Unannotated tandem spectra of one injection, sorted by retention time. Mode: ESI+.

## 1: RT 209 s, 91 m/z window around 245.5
217.1020:12 258.1542:7 261.9091:24 262.1448:31 264.1594:100 264.4960:31 264.8294:8 280.1264:11 361.2043:7 430.2616:8

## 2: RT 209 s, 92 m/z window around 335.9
281.0482:74 282.0485:18 295.1408:12 297.0794:56 298.0806:15 299.0688:19 329.8655:15 348.8737:100 349.2092:45 361.2022:16

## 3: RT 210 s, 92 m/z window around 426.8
129.0993:5 395.7345:51 396.2355:21 402.1911:5 404.2070:100 405.2099:24 406.2206:36 407.2223:10 430.2596:5 575.3376:7

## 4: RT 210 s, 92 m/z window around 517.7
441.7981:100 442.7990:41 443.7951:18 445.7957:36 459.8060:18 522.8120:55 523.2481:24 523.3168:26 545.3367:43 546.3443:17

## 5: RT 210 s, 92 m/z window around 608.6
538.2470:20 575.3298:21 576.7767:18 597.2870:21 640.7618:35 640.7809:27 644.4006:33 764.3450:100 765.3506:38 766.3784:29

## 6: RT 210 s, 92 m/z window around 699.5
126.0516:57 138.0512:95 168.0623:74 186.0750:53 204.0855:96 583.5850:51 607.6824:45 720.2784:53 937.9515:100 1122.0354:46

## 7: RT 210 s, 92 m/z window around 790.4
126.0505:26 138.0520:44 168.0633:29 186.0746:29 204.0822:79 366.1296:18 790.4580:100 791.4659:26 1120.5179:14 1194.0499:17

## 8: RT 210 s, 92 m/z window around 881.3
126.0545:31 138.0512:96 168.0613:73 186.0735:30 204.0818:100 366.1365:29 877.9199:25 1120.5176:32 1121.5425:28 1194.0294:34

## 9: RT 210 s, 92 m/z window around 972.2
138.0521:89 168.0603:43 186.0730:43 204.0861:89 699.7596:57 760.5821:42 938.4610:56 1011.4620:100 1120.5278:56 1193.5179:74

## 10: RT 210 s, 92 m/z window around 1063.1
126.0533:33 138.0505:100 168.0618:39 204.0834:75 205.0920:29 366.1451:28 878.4229:35 1010.9800:28 1011.4651:35 1044.6149:32

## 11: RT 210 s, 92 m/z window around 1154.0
138.0532:85 168.0628:93 204.0804:79 843.3676:71 854.6699:72 874.4492:73 878.4183:100 1073.5319:80 1101.4554:71 1160.4775:94

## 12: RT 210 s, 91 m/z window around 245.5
217.1029:19 223.0610:19 261.9119:22 262.1384:19 262.1553:15 264.1602:100 264.4940:33 267.0613:13 280.1259:11 281.0482:10

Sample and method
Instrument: TripleTOF 6600
